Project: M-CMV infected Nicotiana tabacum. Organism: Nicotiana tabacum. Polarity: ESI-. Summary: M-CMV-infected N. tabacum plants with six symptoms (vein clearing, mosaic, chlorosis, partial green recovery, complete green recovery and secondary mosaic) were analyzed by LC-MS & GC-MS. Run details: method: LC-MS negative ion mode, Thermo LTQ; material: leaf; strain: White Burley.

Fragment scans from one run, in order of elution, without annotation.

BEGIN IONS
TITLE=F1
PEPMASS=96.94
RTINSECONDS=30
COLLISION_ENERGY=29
52.63 4
96.77 100
END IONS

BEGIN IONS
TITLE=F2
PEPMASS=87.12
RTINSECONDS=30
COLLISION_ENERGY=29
86.69 100
END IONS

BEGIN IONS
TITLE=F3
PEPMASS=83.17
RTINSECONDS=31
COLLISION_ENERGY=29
82.75 100
END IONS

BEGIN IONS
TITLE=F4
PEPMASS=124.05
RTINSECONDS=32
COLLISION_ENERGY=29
59.77 4
61.76 100
79.63 82
91.83 8
103.87 9
104.79 21
123.86 51
END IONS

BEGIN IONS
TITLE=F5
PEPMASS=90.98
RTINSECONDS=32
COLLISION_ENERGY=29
61.00 1
90.77 100
END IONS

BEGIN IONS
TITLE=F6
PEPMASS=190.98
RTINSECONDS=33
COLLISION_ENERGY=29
110.68 100
172.83 30
END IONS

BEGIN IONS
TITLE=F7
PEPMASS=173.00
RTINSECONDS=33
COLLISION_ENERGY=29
110.80 56
128.78 100
END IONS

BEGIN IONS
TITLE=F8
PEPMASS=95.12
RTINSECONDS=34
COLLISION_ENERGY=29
58.67 7
63.87 5
85.77 5
94.78 100
END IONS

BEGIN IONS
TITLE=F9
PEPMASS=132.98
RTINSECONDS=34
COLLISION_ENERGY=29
114.93 18
132.90 100
END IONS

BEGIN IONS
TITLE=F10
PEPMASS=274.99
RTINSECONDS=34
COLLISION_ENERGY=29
114.81 9
157.93 26
158.89 100
159.91 5
257.03 5
END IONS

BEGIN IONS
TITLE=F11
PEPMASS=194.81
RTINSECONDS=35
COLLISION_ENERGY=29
96.77 100
END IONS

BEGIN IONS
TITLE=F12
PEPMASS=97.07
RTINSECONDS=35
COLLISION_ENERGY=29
78.91 1
96.81 100
END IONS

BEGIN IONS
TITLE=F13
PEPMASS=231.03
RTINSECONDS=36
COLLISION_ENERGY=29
96.67 96
132.84 100
END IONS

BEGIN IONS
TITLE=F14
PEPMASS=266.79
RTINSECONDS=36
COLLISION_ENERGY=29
132.80 100
END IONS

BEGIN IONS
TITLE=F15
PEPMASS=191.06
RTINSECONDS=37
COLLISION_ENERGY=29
110.79 100
128.84 5
146.80 6
172.79 32
END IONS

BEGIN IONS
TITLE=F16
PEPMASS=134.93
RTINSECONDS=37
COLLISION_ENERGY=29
74.80 1
88.75 2
115.81 9
116.97 5
134.83 100
END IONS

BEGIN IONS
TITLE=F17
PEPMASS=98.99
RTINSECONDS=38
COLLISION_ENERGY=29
54.72 3
98.68 100
END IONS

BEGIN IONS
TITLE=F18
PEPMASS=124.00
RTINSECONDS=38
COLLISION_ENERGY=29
61.66 100
79.58 73
123.74 60
END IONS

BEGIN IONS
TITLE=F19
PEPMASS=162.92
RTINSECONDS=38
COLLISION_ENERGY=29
61.81 59
117.67 83
162.74 100
END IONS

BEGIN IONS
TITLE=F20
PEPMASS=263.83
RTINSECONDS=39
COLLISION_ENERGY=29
162.84 100
218.66 20
END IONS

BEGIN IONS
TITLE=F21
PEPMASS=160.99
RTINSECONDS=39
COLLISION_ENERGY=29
116.69 100
117.68 15
END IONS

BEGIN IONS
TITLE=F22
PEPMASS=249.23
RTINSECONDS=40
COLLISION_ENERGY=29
104.75 4
136.84 5
145.01 6
146.28 11
146.97 100
148.94 5
162.87 10
164.70 47
174.85 5
186.12 4
186.79 5
203.30 6
204.70 27
205.31 4
229.77 4
230.85 12
END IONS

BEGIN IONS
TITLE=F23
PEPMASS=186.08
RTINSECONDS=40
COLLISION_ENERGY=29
89.78 6
90.80 22
91.80 29
92.96 24
115.77 15
116.90 13
121.85 14
122.82 17
123.96 69
124.99 8
134.83 9
135.85 10
146.06 11
146.96 51
147.85 48
148.94 18
153.92 8
154.90 9
155.99 6
165.83 30
166.77 100
167.86 65
END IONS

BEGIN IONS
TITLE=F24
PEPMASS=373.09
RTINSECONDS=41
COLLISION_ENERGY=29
123.88 6
167.02 5
184.18 7
185.22 45
185.94 100
311.00 9
END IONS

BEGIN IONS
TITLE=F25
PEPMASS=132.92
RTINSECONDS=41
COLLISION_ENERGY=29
114.78 17
132.82 100
END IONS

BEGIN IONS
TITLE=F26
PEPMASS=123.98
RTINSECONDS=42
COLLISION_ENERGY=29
61.69 100
79.63 74
104.79 5
123.74 12
END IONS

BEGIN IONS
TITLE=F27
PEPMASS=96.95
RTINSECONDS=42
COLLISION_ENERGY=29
52.73 2
96.82 100
END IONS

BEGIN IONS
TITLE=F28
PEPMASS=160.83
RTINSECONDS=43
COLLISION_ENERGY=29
116.73 100
END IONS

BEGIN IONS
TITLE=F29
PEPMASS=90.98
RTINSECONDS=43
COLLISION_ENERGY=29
88.82 2
90.73 100
END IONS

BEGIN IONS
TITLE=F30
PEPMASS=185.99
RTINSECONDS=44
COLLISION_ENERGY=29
74.85 8
89.98 8
90.83 15
91.80 30
92.87 22
100.83 17
115.83 13
116.93 15
122.06 11
123.00 19
123.95 43
125.04 9
134.93 8
141.03 10
145.94 15
146.85 50
147.91 44
149.01 13
154.92 14
165.86 40
166.91 100
167.88 75
END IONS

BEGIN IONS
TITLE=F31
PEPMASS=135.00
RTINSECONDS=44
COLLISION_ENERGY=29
74.66 5
88.85 9
90.78 87
115.78 19
116.93 18
134.84 100
END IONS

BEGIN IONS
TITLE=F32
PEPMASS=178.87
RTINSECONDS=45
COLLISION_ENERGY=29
88.80 11
106.81 6
118.94 8
130.89 5
134.69 100
142.95 21
148.96 5
160.79 33
END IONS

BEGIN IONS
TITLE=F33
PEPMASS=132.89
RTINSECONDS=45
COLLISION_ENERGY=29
114.87 33
132.85 100
END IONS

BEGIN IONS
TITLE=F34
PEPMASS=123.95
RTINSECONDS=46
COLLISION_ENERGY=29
61.70 100
79.61 83
123.69 18
END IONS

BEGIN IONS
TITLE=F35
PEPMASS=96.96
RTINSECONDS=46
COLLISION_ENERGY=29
52.77 2
96.71 100
END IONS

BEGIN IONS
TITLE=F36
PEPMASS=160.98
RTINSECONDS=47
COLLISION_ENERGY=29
116.71 100
END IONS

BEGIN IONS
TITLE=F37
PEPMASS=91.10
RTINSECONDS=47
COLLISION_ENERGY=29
71.97 1
72.94 1
90.79 100
END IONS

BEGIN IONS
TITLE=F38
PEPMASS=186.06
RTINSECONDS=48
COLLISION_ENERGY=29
90.85 17
91.67 19
92.87 13
100.78 17
115.80 13
116.88 7
121.86 11
123.05 18
123.92 37
124.87 18
134.99 7
140.95 8
145.90 13
146.92 39
147.92 38
149.02 11
154.02 6
154.99 7
165.80 39
166.95 100
168.05 59
168.98 7
END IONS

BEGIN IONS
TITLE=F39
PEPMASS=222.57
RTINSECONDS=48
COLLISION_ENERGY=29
160.05 6
160.80 7
176.78 8
178.13 28
178.90 100
186.09 13
199.90 9
204.84 13
208.76 5
209.80 5
222.85 31
END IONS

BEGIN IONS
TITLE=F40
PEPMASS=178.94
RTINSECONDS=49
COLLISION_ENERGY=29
88.78 6
118.75 5
134.13 5
134.77 100
142.92 9
160.87 16
END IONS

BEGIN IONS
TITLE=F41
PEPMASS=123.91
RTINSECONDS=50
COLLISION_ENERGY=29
61.81 100
79.02 14
79.64 64
123.86 9
END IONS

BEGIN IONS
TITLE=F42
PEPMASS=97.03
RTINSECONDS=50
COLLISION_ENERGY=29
52.77 3
96.73 100
END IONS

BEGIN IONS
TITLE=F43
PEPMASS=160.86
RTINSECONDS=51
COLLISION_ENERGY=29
116.84 100
END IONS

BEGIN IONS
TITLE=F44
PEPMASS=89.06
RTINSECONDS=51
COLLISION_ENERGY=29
70.90 1
88.70 100
END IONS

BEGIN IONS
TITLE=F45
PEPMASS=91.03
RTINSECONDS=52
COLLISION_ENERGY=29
60.89 1
70.89 1
90.79 100
END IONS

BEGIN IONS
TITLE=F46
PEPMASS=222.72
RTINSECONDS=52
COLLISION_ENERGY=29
178.69 100
199.90 4
204.98 7
208.92 10
222.80 24
END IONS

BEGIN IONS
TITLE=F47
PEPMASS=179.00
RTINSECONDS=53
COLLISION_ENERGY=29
88.76 4
118.85 5
134.79 100
142.88 7
160.76 16
END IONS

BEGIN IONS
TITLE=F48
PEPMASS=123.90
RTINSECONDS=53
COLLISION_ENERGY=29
61.74 100
79.02 14
79.73 72
104.87 5
123.93 11
END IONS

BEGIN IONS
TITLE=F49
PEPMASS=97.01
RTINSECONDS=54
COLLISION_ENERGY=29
52.69 3
96.67 100
END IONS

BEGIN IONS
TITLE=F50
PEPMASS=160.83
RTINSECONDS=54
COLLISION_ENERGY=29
116.80 100
END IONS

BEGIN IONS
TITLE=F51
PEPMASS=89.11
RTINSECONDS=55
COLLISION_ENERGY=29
87.83 9
88.72 100
END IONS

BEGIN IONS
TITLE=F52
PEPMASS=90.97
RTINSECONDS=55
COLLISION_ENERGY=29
58.90 1
60.89 1
89.05 1
90.73 100
END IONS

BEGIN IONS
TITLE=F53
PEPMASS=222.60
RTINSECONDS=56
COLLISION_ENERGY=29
178.60 100
199.87 5
204.90 15
208.84 10
222.77 26
END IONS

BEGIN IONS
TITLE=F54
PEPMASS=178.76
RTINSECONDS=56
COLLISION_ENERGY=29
88.82 5
134.72 100
142.78 5
160.90 11
END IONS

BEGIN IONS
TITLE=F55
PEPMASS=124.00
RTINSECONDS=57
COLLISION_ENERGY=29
61.76 100
79.04 26
79.83 69
104.86 8
123.80 15
END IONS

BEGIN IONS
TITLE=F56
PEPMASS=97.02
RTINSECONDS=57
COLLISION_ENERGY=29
52.61 3
96.77 100
END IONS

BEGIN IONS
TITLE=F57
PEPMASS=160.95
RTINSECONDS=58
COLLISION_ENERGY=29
116.68 100
130.79 5
END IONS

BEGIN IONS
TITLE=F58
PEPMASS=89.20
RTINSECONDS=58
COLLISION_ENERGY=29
58.90 100
END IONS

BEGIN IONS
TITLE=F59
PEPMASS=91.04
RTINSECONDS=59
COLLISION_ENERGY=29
89.97 13
90.74 100
END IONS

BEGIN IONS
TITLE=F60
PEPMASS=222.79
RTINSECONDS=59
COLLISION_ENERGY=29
160.96 21
178.63 100
180.96 7
200.06 4
204.96 7
208.74 6
222.94 19
END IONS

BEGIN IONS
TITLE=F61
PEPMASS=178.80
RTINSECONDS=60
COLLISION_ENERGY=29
88.79 5
118.73 6
134.73 100
142.86 7
160.80 18
END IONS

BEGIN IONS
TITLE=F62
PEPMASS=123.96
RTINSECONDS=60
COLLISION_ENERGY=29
61.75 100
79.10 24
79.74 57
104.81 7
123.92 22
END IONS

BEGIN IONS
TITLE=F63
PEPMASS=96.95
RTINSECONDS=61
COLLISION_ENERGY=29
52.74 4
96.66 100
END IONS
